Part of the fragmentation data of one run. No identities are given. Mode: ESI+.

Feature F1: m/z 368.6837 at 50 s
{"data": [[62.928, 100], [64.926, 41], [64.977, 4], [67.053, 10], [69.032, 3], [73.027, 5], [75.044, 6], [77.038, 18], [79.054, 8], [81.070, 9], [88.075, 7], [89.058, 4], [91.053, 7], [93.068, 4], [97.064, 4], [105.070, 5], [107.048, 3], [123.079, 4], [158.962, 32], [164.141, 10], [174.937, 5], [190.911, 3]]}

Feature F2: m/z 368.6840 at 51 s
{"data": [[62.928, 100], [64.926, 43], [64.977, 3], [65.038, 3], [67.053, 7], [70.065, 4], [73.027, 5], [75.043, 4], [77.038, 21], [79.053, 9], [80.946, 3], [81.069, 6], [88.075, 4], [89.059, 4], [91.054, 10], [93.068, 5], [105.068, 3], [107.085, 3], [109.065, 4], [123.080, 5], [158.963, 32], [164.142, 10], [174.938, 5], [190.910, 5]]}

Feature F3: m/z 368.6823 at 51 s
{"data": [[62.928, 100], [64.926, 44], [64.976, 5], [65.038, 6], [67.055, 7], [69.033, 4], [69.067, 4], [71.049, 3], [73.028, 7], [75.043, 8], [77.038, 15], [79.054, 9], [81.070, 7], [87.043, 3], [88.075, 8], [89.059, 3], [91.053, 11], [93.069, 5], [95.087, 3], [105.068, 4], [107.083, 4], [123.084, 3], [158.963, 20], [164.142, 8], [174.937, 6], [190.911, 4]]}

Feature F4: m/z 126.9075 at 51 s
{"data": [[62.922, 100], [64.921, 50], [64.971, 9], [65.032, 6], [67.047, 7], [71.043, 4], [73.021, 6], [75.036, 4], [77.031, 17], [79.046, 8], [81.061, 8], [84.951, 4], [88.067, 7], [89.051, 5], [91.045, 10], [95.076, 5], [107.038, 6], [107.075, 3], [123.070, 3]]}

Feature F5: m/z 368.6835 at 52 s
{"data": [[62.928, 100], [64.927, 42], [64.977, 5], [65.038, 9], [67.054, 9], [69.069, 6], [72.937, 5], [73.028, 5], [74.931, 3], [75.042, 4], [77.038, 20], [79.054, 5], [81.069, 8], [84.958, 3], [88.075, 4], [89.060, 3], [91.054, 10], [93.068, 3], [95.084, 4], [97.063, 4], [105.068, 4], [107.047, 4], [123.079, 4], [158.963, 32], [164.142, 8], [174.938, 6], [190.910, 5]]}

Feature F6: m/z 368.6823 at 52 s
{"data": [[62.928, 100], [64.926, 42], [65.038, 8], [67.053, 6], [69.070, 3], [70.066, 4], [71.048, 4], [72.936, 4], [73.027, 6], [75.042, 6], [77.038, 16], [79.053, 8], [80.050, 4], [81.069, 6], [84.958, 3], [87.043, 4], [88.074, 5], [89.060, 4], [91.053, 10], [93.069, 3], [105.068, 4], [107.047, 3], [107.085, 4], [158.963, 28], [164.142, 10], [174.937, 7], [190.911, 4]]}

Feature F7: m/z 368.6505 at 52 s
{"data": [[62.923, 100], [64.921, 39], [64.971, 4], [65.032, 8], [67.048, 5], [69.028, 3], [72.930, 4], [75.036, 6], [77.031, 15], [79.047, 14], [81.062, 5], [82.059, 3], [89.050, 3], [91.046, 10], [101.050, 3], [103.045, 3], [105.058, 4], [115.042, 4], [158.949, 28], [164.128, 12], [174.922, 4], [190.895, 5]]}

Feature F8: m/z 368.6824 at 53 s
{"data": [[62.928, 100], [64.926, 48], [64.976, 5], [65.038, 6], [67.053, 14], [69.070, 5], [72.936, 4], [73.028, 4], [75.044, 4], [77.038, 16], [79.053, 12], [81.069, 7], [84.959, 3], [87.043, 5], [88.074, 3], [89.060, 3], [91.053, 10], [93.069, 4], [95.084, 4], [105.068, 3], [115.052, 3], [123.080, 4], [158.963, 32], [164.142, 10], [174.937, 7], [190.911, 4]]}

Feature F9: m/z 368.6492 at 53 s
{"data": [[62.923, 100], [64.921, 40], [64.971, 6], [65.032, 4], [67.048, 7], [69.062, 4], [72.930, 3], [73.022, 3], [75.036, 3], [77.031, 15], [79.047, 6], [80.043, 3], [81.062, 5], [87.036, 3], [88.064, 3], [89.051, 5], [91.046, 8], [93.061, 3], [107.075, 3], [109.090, 3], [123.069, 5], [158.949, 27], [164.128, 9], [174.920, 4]]}

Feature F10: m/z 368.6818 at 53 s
{"data": [[62.928, 100], [64.927, 34], [64.977, 4], [65.038, 4], [67.054, 8], [69.068, 3], [71.048, 3], [71.929, 3], [73.028, 4], [75.043, 3], [77.038, 13], [79.053, 5], [81.069, 3], [83.048, 3], [89.059, 5], [91.053, 9], [95.085, 3], [97.063, 3], [105.068, 5], [123.079, 3], [158.963, 24], [164.142, 14], [174.936, 6], [190.910, 4]]}

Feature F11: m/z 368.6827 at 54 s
{"data": [[62.928, 100], [64.927, 39], [65.038, 3], [67.054, 7], [67.933, 3], [70.063, 3], [71.048, 5], [72.936, 3], [75.043, 4], [77.038, 17], [79.054, 11], [81.068, 4], [89.059, 6], [91.053, 7], [93.068, 3], [95.082, 3], [105.069, 4], [109.065, 3], [158.963, 24], [164.142, 14], [174.935, 4], [190.910, 3]]}

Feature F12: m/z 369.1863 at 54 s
{"data": [[62.928, 100], [64.926, 44], [64.976, 3], [65.038, 7], [67.053, 12], [69.070, 4], [75.043, 5], [77.038, 13], [79.053, 8], [81.068, 7], [83.050, 4], [87.043, 4], [89.059, 5], [91.053, 10], [93.069, 4], [95.085, 3], [97.064, 3], [105.068, 6], [107.048, 3], [109.064, 5], [119.085, 4], [158.963, 24], [164.142, 12], [174.936, 4], [190.911, 3]]}

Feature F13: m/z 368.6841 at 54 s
{"data": [[62.928, 100], [64.926, 48], [64.977, 4], [65.037, 7], [66.043, 3], [67.053, 12], [69.069, 6], [71.048, 3], [75.043, 6], [77.038, 23], [79.054, 8], [80.053, 3], [83.084, 4], [84.960, 4], [87.042, 5], [89.059, 7], [91.053, 9], [93.069, 6], [105.068, 5], [115.055, 4], [158.963, 30], [164.143, 15], [174.939, 6]]}

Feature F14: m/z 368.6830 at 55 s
{"data": [[62.928, 100], [64.927, 45], [64.977, 5], [65.038, 8], [67.054, 10], [73.028, 6], [77.038, 22], [79.053, 8], [81.069, 5], [89.059, 4], [91.053, 11], [95.049, 4], [95.086, 4], [107.048, 3], [123.080, 3], [158.963, 30], [164.141, 11], [174.935, 4], [190.911, 4]]}

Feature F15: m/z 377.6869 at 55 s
{"data": [[62.928, 100], [64.926, 44], [65.038, 8], [67.054, 9], [69.069, 3], [70.064, 3], [72.936, 4], [73.027, 4], [73.064, 4], [77.038, 17], [79.053, 12], [81.069, 6], [91.053, 10], [93.068, 5], [95.084, 4], [97.065, 3], [107.048, 4], [109.100, 4], [123.079, 3], [128.060, 4], [158.963, 29], [164.142, 12], [174.936, 5], [190.912, 6]]}

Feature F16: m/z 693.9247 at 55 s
{"data": [[62.928, 100], [64.927, 36], [64.976, 4], [65.038, 6], [67.053, 10], [69.070, 4], [73.029, 3], [75.044, 3], [77.038, 13], [79.054, 8], [81.069, 4], [84.080, 3], [87.043, 3], [89.058, 4], [91.053, 8], [95.083, 4], [97.064, 3], [105.070, 3], [107.048, 4], [123.078, 3], [158.963, 25], [164.141, 12], [174.936, 4], [190.909, 4], [444.304, 3], [674.435, 6], [675.442, 3]]}

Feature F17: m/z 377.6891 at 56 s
{"data": [[62.928, 100], [64.927, 48], [64.976, 3], [65.038, 3], [67.054, 10], [69.068, 3], [71.050, 4], [75.043, 6], [77.038, 18], [79.054, 9], [81.069, 10], [84.079, 3], [84.959, 4], [87.044, 4], [89.059, 6], [91.053, 13], [93.068, 3], [95.084, 3], [97.064, 3], [105.068, 5], [158.962, 29], [164.142, 15], [174.936, 6], [190.910, 3]]}

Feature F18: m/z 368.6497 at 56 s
{"data": [[62.922, 100], [64.920, 44], [64.970, 4], [65.032, 6], [67.047, 11], [70.058, 3], [71.041, 5], [75.036, 5], [77.031, 17], [79.046, 9], [81.061, 6], [83.077, 3], [84.950, 4], [87.035, 5], [91.045, 11], [95.037, 4], [105.059, 4], [107.038, 4], [109.088, 3], [113.047, 4], [128.049, 3], [158.948, 25], [164.126, 13], [165.131, 3], [190.891, 3]]}

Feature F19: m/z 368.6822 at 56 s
{"data": [[62.928, 100], [64.926, 37], [64.977, 6], [65.037, 5], [67.053, 7], [69.069, 6], [70.065, 3], [71.049, 5], [73.028, 4], [75.042, 3], [77.038, 17], [79.053, 7], [81.069, 4], [89.059, 3], [91.052, 8], [93.069, 3], [97.064, 3], [105.069, 4], [107.047, 3], [107.084, 3], [123.080, 3], [158.962, 24], [164.142, 15], [165.145, 4], [174.937, 3], [190.910, 4]]}

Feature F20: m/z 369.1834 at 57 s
{"data": [[62.928, 100], [64.927, 32], [65.037, 6], [67.053, 7], [69.069, 5], [72.937, 3], [73.028, 5], [74.932, 4], [75.043, 4], [77.038, 13], [79.053, 7], [80.050, 3], [81.069, 7], [87.042, 3], [89.058, 5], [91.053, 9], [93.068, 4], [95.084, 4], [97.064, 3], [105.070, 3], [109.065, 3], [123.078, 5], [158.963, 24], [164.142, 14], [165.146, 3], [174.935, 5], [190.911, 4], [300.023, 4]]}

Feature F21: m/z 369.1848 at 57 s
{"data": [[62.928, 100], [64.926, 54], [64.976, 6], [65.038, 5], [67.054, 9], [69.070, 10], [70.064, 3], [71.048, 3], [72.936, 3], [75.043, 4], [77.038, 18], [79.053, 12], [80.048, 3], [81.069, 5], [84.079, 4], [87.040, 3], [89.059, 4], [91.053, 9], [93.067, 3], [95.049, 4], [95.057, 3], [105.068, 3], [107.048, 4], [115.052, 3], [158.963, 32], [164.142, 15], [174.937, 6], [190.910, 4]]}

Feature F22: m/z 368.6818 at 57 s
{"data": [[62.928, 100], [64.926, 42], [65.038, 6], [67.054, 12], [69.068, 5], [71.047, 4], [75.042, 5], [77.038, 21], [79.054, 9], [81.068, 6], [84.959, 3], [89.058, 5], [91.053, 11], [93.070, 5], [97.064, 3], [105.070, 3], [107.048, 4], [158.963, 28], [164.142, 13], [174.937, 4]]}

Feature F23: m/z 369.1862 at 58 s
{"data": [[62.928, 100], [64.927, 40], [64.977, 6], [65.038, 6], [67.054, 9], [69.068, 3], [75.044, 4], [77.037, 14], [78.043, 3], [79.053, 9], [81.068, 6], [84.959, 3], [89.058, 3], [91.054, 9], [93.069, 3], [95.085, 4], [105.069, 3], [107.047, 3], [107.084, 3], [109.100, 5], [123.080, 7], [158.963, 24], [164.143, 17], [174.936, 5]]}

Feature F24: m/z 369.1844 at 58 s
{"data": [[62.928, 100], [64.926, 43], [64.977, 9], [65.038, 7], [67.054, 9], [69.069, 4], [72.936, 4], [75.043, 5], [77.038, 17], [79.052, 7], [81.068, 7], [84.958, 3], [87.043, 4], [89.059, 4], [91.053, 11], [93.069, 4], [95.084, 5], [105.068, 3], [123.079, 3], [158.963, 26], [164.142, 13], [174.936, 6]]}

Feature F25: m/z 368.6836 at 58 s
{"data": [[62.928, 100], [64.927, 50], [64.977, 3], [65.038, 6], [67.053, 12], [69.069, 4], [72.937, 4], [74.932, 3], [77.038, 16], [79.053, 9], [81.069, 6], [83.048, 4], [89.058, 5], [91.053, 8], [93.069, 4], [95.084, 7], [97.064, 3], [105.069, 4], [115.054, 5], [123.079, 3], [158.962, 31], [164.141, 15], [174.937, 6]]}

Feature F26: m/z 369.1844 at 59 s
{"data": [[62.928, 100], [64.926, 46], [64.976, 3], [65.038, 6], [67.054, 7], [67.933, 4], [69.070, 5], [70.064, 4], [73.028, 3], [77.038, 16], [79.054, 10], [81.070, 7], [84.959, 3], [89.059, 3], [91.053, 9], [93.069, 6], [95.085, 6], [107.046, 4], [107.084, 3], [123.080, 3], [158.963, 32], [164.142, 19], [174.936, 6], [190.911, 6]]}

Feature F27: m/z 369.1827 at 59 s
{"data": [[62.928, 100], [64.926, 45], [64.976, 5], [65.038, 11], [67.053, 11], [67.934, 4], [69.070, 4], [73.064, 3], [75.044, 4], [77.038, 18], [79.054, 8], [81.068, 7], [84.080, 3], [89.059, 4], [91.053, 10], [93.070, 8], [94.065, 3], [95.084, 4], [107.049, 3], [107.084, 4], [158.963, 26], [164.142, 18], [174.938, 5], [190.910, 4]]}

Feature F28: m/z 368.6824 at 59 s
{"data": [[62.928, 100], [64.926, 43], [64.976, 3], [65.038, 6], [67.053, 11], [69.069, 3], [73.027, 5], [74.932, 4], [75.043, 4], [77.038, 19], [79.053, 8], [81.069, 6], [89.059, 3], [91.053, 13], [93.070, 4], [95.085, 6], [105.068, 3], [107.048, 3], [109.062, 3], [158.963, 26], [164.143, 19], [174.936, 5], [190.911, 6]]}

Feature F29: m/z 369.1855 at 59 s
{"data": [[62.928, 100], [64.927, 35], [64.977, 5], [65.038, 5], [67.053, 11], [69.032, 3], [69.068, 5], [75.042, 4], [77.038, 13], [78.044, 3], [79.054, 8], [80.048, 3], [81.069, 5], [91.053, 11], [93.068, 5], [94.064, 4], [95.085, 6], [97.065, 5], [105.069, 3], [107.081, 4], [113.058, 3], [123.080, 3], [158.963, 27], [164.141, 11], [165.144, 3], [174.937, 5], [190.911, 5]]}

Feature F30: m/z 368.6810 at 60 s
{"data": [[62.928, 100], [64.926, 44], [64.977, 5], [65.039, 4], [67.054, 11], [69.069, 4], [70.066, 4], [71.048, 5], [72.937, 4], [73.027, 3], [75.042, 4], [77.037, 15], [79.054, 11], [81.069, 10], [89.058, 4], [91.053, 8], [93.069, 5], [95.085, 3], [97.064, 4], [105.069, 4], [107.049, 4], [107.084, 3], [123.080, 6], [158.963, 32], [164.142, 18], [174.936, 7], [190.910, 8]]}

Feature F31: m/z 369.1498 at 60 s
{"data": [[62.922, 100], [64.920, 45], [64.970, 6], [65.032, 8], [67.048, 8], [69.027, 3], [69.063, 4], [73.021, 3], [75.038, 4], [77.031, 16], [79.046, 13], [81.062, 5], [89.050, 5], [91.044, 7], [93.060, 6], [95.075, 4], [97.055, 4], [105.059, 5], [107.038, 4], [121.051, 4], [123.066, 4], [158.948, 26], [164.126, 16], [165.129, 3], [174.922, 6], [190.892, 5]]}

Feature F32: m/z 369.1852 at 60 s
{"data": [[62.928, 100], [64.926, 47], [64.977, 4], [65.039, 4], [67.053, 8], [69.070, 3], [71.048, 3], [72.936, 5], [75.042, 3], [77.038, 15], [79.054, 9], [80.049, 3], [81.069, 5], [84.079, 3], [87.043, 3], [91.054, 9], [93.068, 4], [95.084, 4], [107.047, 4], [119.083, 4], [123.080, 3], [154.120, 3], [158.962, 30], [164.142, 15], [174.937, 6], [190.910, 4]]}

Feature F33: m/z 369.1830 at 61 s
{"data": [[62.928, 100], [64.926, 41], [64.976, 5], [65.038, 6], [67.054, 7], [69.069, 5], [71.048, 3], [72.937, 3], [75.044, 3], [77.038, 15], [79.053, 8], [81.069, 5], [89.059, 4], [91.053, 14], [93.070, 6], [95.083, 3], [97.065, 3], [105.068, 6], [107.047, 5], [123.077, 3], [158.963, 32], [164.142, 19], [174.939, 4], [190.911, 4]]}

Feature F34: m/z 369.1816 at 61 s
{"data": [[62.929, 100], [64.926, 50], [64.977, 5], [65.038, 8], [67.054, 12], [69.069, 5], [74.932, 3], [77.038, 17], [79.053, 11], [81.069, 7], [83.083, 5], [84.960, 6], [89.058, 3], [91.053, 13], [95.083, 6], [97.063, 4], [105.069, 5], [107.084, 5], [119.084, 3], [158.962, 29], [164.142, 23], [174.936, 6]]}

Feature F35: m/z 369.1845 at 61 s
{"data": [[62.928, 100], [64.926, 51], [65.038, 6], [67.053, 13], [67.933, 4], [72.937, 4], [75.043, 4], [77.038, 19], [79.054, 11], [81.069, 5], [87.043, 3], [91.053, 5], [93.069, 4], [95.084, 5], [97.065, 3], [123.079, 3], [158.962, 30], [164.142, 19], [174.938, 8], [190.910, 5]]}

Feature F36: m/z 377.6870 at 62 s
{"data": [[62.928, 100], [64.926, 42], [64.976, 8], [65.038, 5], [67.054, 9], [69.069, 6], [73.028, 3], [75.044, 3], [77.038, 15], [79.054, 6], [80.049, 3], [81.070, 8], [91.053, 11], [93.069, 7], [105.069, 4], [123.078, 3], [158.962, 33], [164.142, 24], [174.936, 6], [190.912, 6]]}

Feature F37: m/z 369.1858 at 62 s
{"data": [[62.928, 100], [64.927, 37], [64.977, 3], [65.038, 7], [67.053, 13], [69.070, 4], [73.027, 7], [75.043, 5], [77.038, 18], [79.054, 9], [81.070, 6], [89.058, 4], [91.053, 8], [93.068, 4], [95.084, 3], [105.070, 4], [109.064, 4], [123.079, 4], [158.963, 29], [164.143, 16], [174.936, 8], [190.910, 5]]}

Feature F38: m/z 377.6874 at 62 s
{"data": [[62.928, 100], [64.927, 34], [64.977, 7], [65.038, 6], [67.053, 9], [69.069, 4], [73.028, 5], [77.038, 16], [79.053, 9], [81.069, 8], [87.043, 4], [91.053, 10], [93.069, 7], [95.086, 4], [97.062, 3], [105.069, 3], [109.100, 4], [115.053, 3], [117.068, 3], [158.963, 38], [164.142, 19], [165.144, 4], [174.937, 3], [190.911, 4]]}

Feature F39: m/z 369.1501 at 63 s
{"data": [[62.922, 100], [64.920, 35], [64.970, 5], [65.031, 5], [67.047, 11], [71.040, 4], [72.930, 4], [75.037, 5], [77.030, 16], [79.046, 8], [81.061, 7], [83.077, 3], [89.050, 3], [91.045, 9], [93.059, 5], [95.075, 4], [107.038, 4], [107.073, 3], [109.089, 4], [119.072, 3], [158.947, 26], [164.126, 20], [174.919, 5], [190.892, 4]]}

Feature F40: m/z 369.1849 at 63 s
{"data": [[62.928, 100], [64.926, 44], [64.976, 6], [65.038, 7], [67.053, 8], [69.069, 4], [70.063, 3], [77.038, 17], [79.054, 11], [81.069, 7], [85.065, 3], [89.060, 3], [91.054, 11], [93.069, 5], [105.069, 4], [115.053, 3], [123.079, 5], [158.963, 30], [164.143, 18], [174.936, 5], [177.148, 3]]}

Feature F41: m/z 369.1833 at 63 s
{"data": [[62.928, 100], [64.927, 40], [64.977, 6], [65.038, 5], [67.054, 12], [69.069, 4], [70.066, 4], [71.048, 5], [73.027, 4], [77.038, 16], [79.053, 11], [81.070, 5], [91.053, 11], [93.069, 6], [95.085, 4], [105.069, 6], [107.071, 4], [107.082, 3], [119.084, 3], [123.080, 4], [158.963, 28], [164.142, 19], [165.144, 3], [174.937, 4], [190.909, 6]]}

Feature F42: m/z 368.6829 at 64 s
{"data": [[62.928, 100], [63.023, 3], [64.926, 35], [64.976, 6], [65.037, 5], [67.053, 11], [69.069, 5], [71.048, 5], [72.935, 3], [73.028, 6], [77.038, 12], [79.054, 10], [81.069, 8], [84.958, 4], [91.054, 12], [93.068, 3], [105.069, 4], [109.065, 4], [158.963, 31], [164.142, 24], [174.936, 5], [190.912, 4]]}

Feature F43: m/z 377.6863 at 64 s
{"data": [[62.928, 100], [64.926, 44], [64.977, 4], [65.037, 6], [67.054, 14], [75.044, 3], [77.038, 19], [78.044, 4], [79.053, 9], [81.069, 5], [91.054, 9], [93.068, 4], [105.068, 5], [107.069, 3], [107.083, 3], [123.078, 3], [134.094, 3], [158.963, 30], [164.142, 23], [174.937, 5]]}

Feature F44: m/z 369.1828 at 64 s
{"data": [[62.928, 100], [63.023, 5], [64.927, 56], [64.976, 4], [65.038, 5], [67.053, 13], [69.069, 5], [73.028, 4], [77.038, 19], [79.053, 15], [81.068, 6], [91.053, 6], [93.068, 6], [95.084, 4], [97.064, 4], [105.068, 4], [107.048, 4], [119.084, 4], [123.080, 6], [158.963, 29], [164.142, 17], [174.937, 5], [190.910, 6]]}

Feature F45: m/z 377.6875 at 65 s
{"data": [[62.928, 100], [64.927, 46], [64.976, 9], [65.038, 6], [67.053, 14], [69.069, 6], [70.065, 4], [73.027, 4], [74.931, 3], [75.043, 3], [77.038, 17], [79.053, 12], [81.069, 6], [89.059, 4], [91.053, 10], [93.069, 4], [95.085, 3], [97.064, 3], [107.049, 3], [123.079, 5], [158.963, 36], [164.142, 24], [174.937, 7], [190.911, 3]]}

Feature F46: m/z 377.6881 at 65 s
{"data": [[62.928, 100], [64.927, 36], [64.977, 4], [65.038, 7], [67.053, 11], [69.069, 4], [73.028, 4], [77.038, 21], [79.053, 12], [81.068, 8], [87.042, 4], [89.058, 4], [91.053, 8], [93.069, 4], [95.086, 3], [101.059, 3], [109.100, 3], [158.963, 25], [164.142, 18], [174.936, 6], [190.910, 6]]}

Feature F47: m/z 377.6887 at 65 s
{"data": [[62.929, 100], [64.927, 41], [64.976, 6], [65.037, 6], [67.053, 8], [69.069, 5], [73.028, 3], [77.038, 12], [79.053, 10], [81.069, 6], [83.046, 3], [89.060, 5], [91.053, 8], [93.069, 4], [133.100, 3], [158.963, 26], [164.142, 21], [174.936, 4], [190.912, 4]]}

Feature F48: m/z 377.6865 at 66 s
{"data": [[62.929, 100], [64.927, 46], [64.976, 3], [65.038, 5], [67.053, 13], [69.069, 3], [73.029, 4], [74.931, 3], [77.038, 14], [79.054, 9], [80.049, 3], [81.069, 5], [89.058, 3], [91.053, 10], [93.069, 5], [95.083, 3], [97.065, 4], [123.079, 4], [158.963, 26], [164.142, 19], [165.144, 3], [174.937, 4], [190.910, 4]]}

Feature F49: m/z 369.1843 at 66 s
{"data": [[62.928, 100], [64.926, 42], [64.978, 3], [65.038, 8], [67.054, 7], [71.048, 3], [72.936, 4], [73.027, 4], [74.932, 4], [77.038, 16], [79.053, 8], [81.069, 5], [87.044, 3], [89.059, 6], [91.053, 11], [93.068, 5], [95.084, 3], [97.063, 4], [105.069, 3], [107.085, 4], [117.068, 3], [158.963, 26], [164.142, 20], [174.936, 5], [190.910, 5]]}

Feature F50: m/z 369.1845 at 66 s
{"data": [[62.928, 100], [64.927, 42], [64.977, 4], [65.038, 6], [67.054, 12], [69.068, 4], [71.048, 4], [72.936, 4], [73.027, 4], [77.038, 28], [79.053, 11], [81.069, 4], [87.043, 4], [89.059, 5], [91.053, 11], [93.068, 5], [95.049, 4], [95.084, 4], [105.068, 5], [107.048, 3], [123.079, 4], [158.963, 32], [164.141, 26], [174.937, 8], [190.910, 6], [206.189, 3]]}

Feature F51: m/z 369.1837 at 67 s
{"data": [[62.928, 100], [64.926, 46], [64.977, 4], [65.038, 6], [67.054, 11], [69.070, 5], [72.936, 5], [73.027, 4], [77.038, 19], [79.053, 10], [81.068, 5], [83.086, 3], [87.043, 3], [89.059, 5], [91.053, 8], [93.069, 7], [95.084, 5], [105.067, 4], [107.084, 3], [158.963, 30], [164.143, 24], [165.146, 5], [174.936, 6], [190.910, 6]]}

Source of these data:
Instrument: 6540 Q-TOF LC/MS
Preparation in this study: Purified toxin standards analysed by reverse-phase LC-MS/MS on an Agilent 6540 Q-TOF.
Run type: standard
Data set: MetaboLights MTBLS599 - GNPS Marine toxins spectral database for dereplication purpose
Tags: GNPS Metabolomics MetaboLights
MassIVE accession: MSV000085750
